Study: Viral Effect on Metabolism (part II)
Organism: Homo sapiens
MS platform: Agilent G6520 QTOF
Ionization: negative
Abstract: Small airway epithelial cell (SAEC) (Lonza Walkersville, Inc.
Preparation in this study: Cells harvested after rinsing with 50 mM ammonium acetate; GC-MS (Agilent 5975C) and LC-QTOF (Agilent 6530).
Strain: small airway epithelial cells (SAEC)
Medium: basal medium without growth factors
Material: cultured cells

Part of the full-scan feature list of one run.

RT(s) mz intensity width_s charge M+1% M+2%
572 1033.987 3.1e4 4 1 20 -
572 1040.038 1.4e4 4 1 31 7
572 996.012 1.4e4 4 1 25 -
572 1176.234 1.2e4 4 1 39 -
572 773.225 9.3e3 38 1 32 29
572 1010.027 5.7e3 27 1 26 7
572 940.002 3.7e3 7 - - -
572 1035.305 2.8e3 50 - - -
573 475.189 3.3e5 48 - - -
573 477.187 3.9e4 49 1 20 6
573 317.032 6.8e3 25 - - -
573 171.027 4.9e3 20 - - -
573 201.038 3.6e3 12 - - -
573 1075.292 2.8e3 26 1 52 82
574 319.029 2.7e3 17 - - -
575 349.104 1.9e4 13 1 16 -
575 996.354 4.3e3 46 1 72 -
576 476.191 6.8e4 49 - - -
576 577.111 3.4e3 38 - - -
577 1033.307 6.1e3 48 1 47 -
577 371.086 5.2e3 13 1 17 -
581 995.351 1.0e4 45 - - -
582 758.254 2.5e4 52 - - -
593 1017.333 4.0e4 48 - - -
593 759.251 1.6e4 51 - - -
595 500.171 9.5e3 55 - - -
595 535.127 3.4e3 47 - - -
595 435.124 3.2e3 52 - - -
596 760.252 4.7e3 51 - - -
598 136.007 4.9e3 53 - - -
600 501.170 2.7e3 55 - - -
605 237.230 1.4e5 47 - - -
605 757.252 7.7e4 52 - - -
605 1018.336 1.7e4 48 1 70 25
605 780.236 6.1e3 36 - - -
605 335.068 3.1e3 47 - - -
606 649.300 7.5e3 26 1 34 21
606 235.076 7.1e3 53 - - -
606 411.057 3.0e3 54 - - -
606 908.274 2.7e3 33 - - -
607 237.091 2.4e6 57 1 10 5
607 319.094 8.9e4 41 1 13 7
607 579.173 8.4e3 32 1 29 -
608 411.201 3.5e3 29 - - -
608 909.378 3.3e3 28 - - -
609 1039.315 7.8e3 32 1 45 33
609 433.183 5.9e3 33 1 21 -
609 781.232 4.0e3 36 - - -
609 337.051 3.7e3 54 - - -
609 685.139 3.0e3 30 - - -
610 519.153 5.0e4 42 1 22 13
610 779.233 1.8e4 37 - - -
610 402.098 3.1e3 32 - - -
611 648.194 5.1e3 43 - - -
611 1123.297 4.7e3 30 1 46 -
612 342.079 3.9e3 41 - - -
613 401.096 1.5e4 36 - - -
613 601.156 4.8e3 30 - - -
613 275.047 4.5e3 55 - - -
613 483.099 3.1e3 30 1 29 -
614 259.073 1.4e5 49 1 12 6
614 541.135 1.5e4 39 1 25 15
614 863.216 9.0e3 35 1 36 -
614 907.180 3.5e3 23 - - -
614 1145.279 2.9e3 28 - - -
615 341.076 2.6e4 41 - - -
615 388.115 1.8e4 45 - - -
615 603.136 9.7e3 37 1 24 14
616 423.078 5.8e3 33 1 22 -
616 670.177 2.9e3 42 - - -
617 257.055 1.0e4 56 - - -
617 885.198 6.0e3 28 1 36 26
617 381.005 3.0e3 22 - - -
618 128.035 1.3e5 55 - - -
618 299.065 2.4e4 45 - - -
618 625.117 1.3e4 33 1 24 16
618 381.065 5.4e3 31 1 17 -
618 389.118 3.7e3 42 - - -
618 411.061 2.9e3 23 - - -
619 410.097 5.3e3 41 - - -
620 449.161 1.8e4 56 - - -
620 647.098 8.1e3 18 1 23 16
620 447.038 4.6e3 24 - - -
620 210.038 3.9e3 29 - - -
620 731.081 3.2e3 16 1 29 -
620 689.398 2.7e3 20 - - -
621 507.062 2.9e3 27 1 29 -
621 300.068 2.7e3 47 - - -
622 365.036 2.5e4 22 1 13 8
622 432.079 4.6e3 15 1 22 -
622 753.063 3.3e3 15 - - -
623 405.029 1.2e4 21 1 13 -
623 232.021 3.3e3 19 - - -
624 173.104 1.3e4 56 - - -
624 150.017 1.1e4 21 - - -
624 129.039 8.4e3 54 - - -
624 510.993 5.7e3 22 1 18 -
624 131.082 3.9e3 53 - - -
625 471.000 9.0e3 19 1 14 -
625 450.164 4.1e3 57 - - -
625 547.211 2.9e3 52 1 40 -
626 576.964 4.5e3 19 - - -
628 255.981 4.0e3 17 - - -
629 255.106 2.7e3 48 - - -
630 340.106 6.8e3 16 - - -
630 345.009 3.0e3 51 - - -
631 181.007 7.2e3 83 - - -
631 195.085 4.3e3 38 - - -
631 305.022 3.4e3 54 - - -
632 223.019 3.9e3 66 - - -
634 286.972 5.8e3 53 - - -
635 141.017 8.8e4 108 - - -
635 59.014 2.3e4 120 1 3 -
637 352.943 4.4e3 47 - - -
637 368.975 3.3e3 43 - - -
637 376.907 2.9e3 39 - - -
638 142.020 4.8e3 95 - - -
639 246.980 1.3e4 59 - - -
639 612.795 3.6e3 38 - - -
641 328.983 6.6e3 47 - - -
641 352.861 3.3e3 60 - - -
642 270.942 7.2e3 61 - - -
642 506.830 4.2e3 41 - - -
644 400.866 1.3e4 46 1 7 -
644 198.965 5.6e3 89 1 12 -
645 176.983 1.3e4 113 - - -
645 204.969 7.4e3 71 - - -
645 310.931 4.4e3 55 - - -
648 334.895 1.1e4 50 - - -
648 246.898 2.9e3 65 - - -
650 188.939 3.9e4 67 - - -
650 116.963 6.4e3 121 - - -
651 228.931 1.4e4 58 - - -
651 440.860 4.7e3 46 - - -
652 122.967 1.2e4 72 - - -
654 164.978 3.7e3 69 - - -
655 294.903 2.1e4 54 1 5 -
655 350.869 4.0e3 60 - - -
655 280.978 3.0e3 46 - - -
657 156.955 3.8e3 88 - - -
657 289.073 3.1e3 103 - - -
657 242.948 2.6e3 56 - - -
658 416.845 3.1e3 9 - - -
660 310.877 4.2e3 86 - - -
664 233.046 4.5e3 160 - - -
666 982.995 1.7e4 5 - - -
675 357.025 3.0e3 43 - - -
694 135.030 3.6e3 17 - - -
697 167.080 4.6e3 54 - - -
699 227.101 8.2e3 38 - - -
699 185.091 5.1e3 36 - - -
701 145.098 5.9e4 38 - - -
701 251.062 2.8e3 31 - - -
702 291.055 2.7e3 37 - - -
704 146.101 4.2e3 37 1 15 -
704 177.038 4.1e3 149 - - -
706 357.171 3.7e3 36 - - -
708 285.046 2.9e3 118 - - -
711 245.044 3.6e3 12 - - -
720 195.051 5.4e3 19 - - -
720 194.940 2.7e3 116 - - -
723 156.988 2.9e3 40 - - -
726 247.045 8.7e3 123 - - -
726 249.033 4.2e3 13 - - -
732 249.029 4.0e3 25 - - -
738 244.905 3.5e3 45 - - -
739 138.941 9.2e3 50 - - -
739 151.026 9.0e3 15 1 12 -
741 122.967 1.0e4 50 - - -
742 204.913 1.2e4 49 - - -
749 220.887 4.9e3 49 - - -
756 416.268 4.0e3 115 - - -
759 333.059 3.8e3 11 1 14 -
759 249.030 3.6e3 9 - - -
759 459.309 2.8e3 80 1 34 -
762 247.046 6.4e3 24 1 16 -
770 487.282 3.3e3 94 1 52 70
770 253.020 3.1e3 93 - - -
774 154.012 4.6e3 10 - - -
776 132.030 1.1e4 11 1 8 -
780 289.965 3.6e3 17 - - -
781 223.994 6.0e3 14 - - -
782 184.001 2.0e4 13 1 8 9
782 390.991 3.5e3 10 - - -
782 273.993 2.7e3 16 1 14 -
783 315.080 5.6e4 9 1 14 3
783 128.035 5.2e4 10 1 7 -
783 331.054 1.9e4 9 1 14 12
783 337.062 1.8e4 9 1 15 -
783 353.035 1.4e4 9 1 14 13
783 375.018 9.7e3 11 1 14 9
783 359.044 7.9e3 11 1 14 -
783 544.051 3.2e3 9 1 23 14
783 369.010 3.0e3 9 - - -
784 146.046 4.3e5 11 1 6 1
784 168.027 5.3e4 14 1 8 -
784 102.056 5.0e3 10 - - -
785 208.020 6.8e3 15 1 10 -
788 831.137 4.3e3 8 1 34 -
789 540.052 2.7e4 12 1 20 5
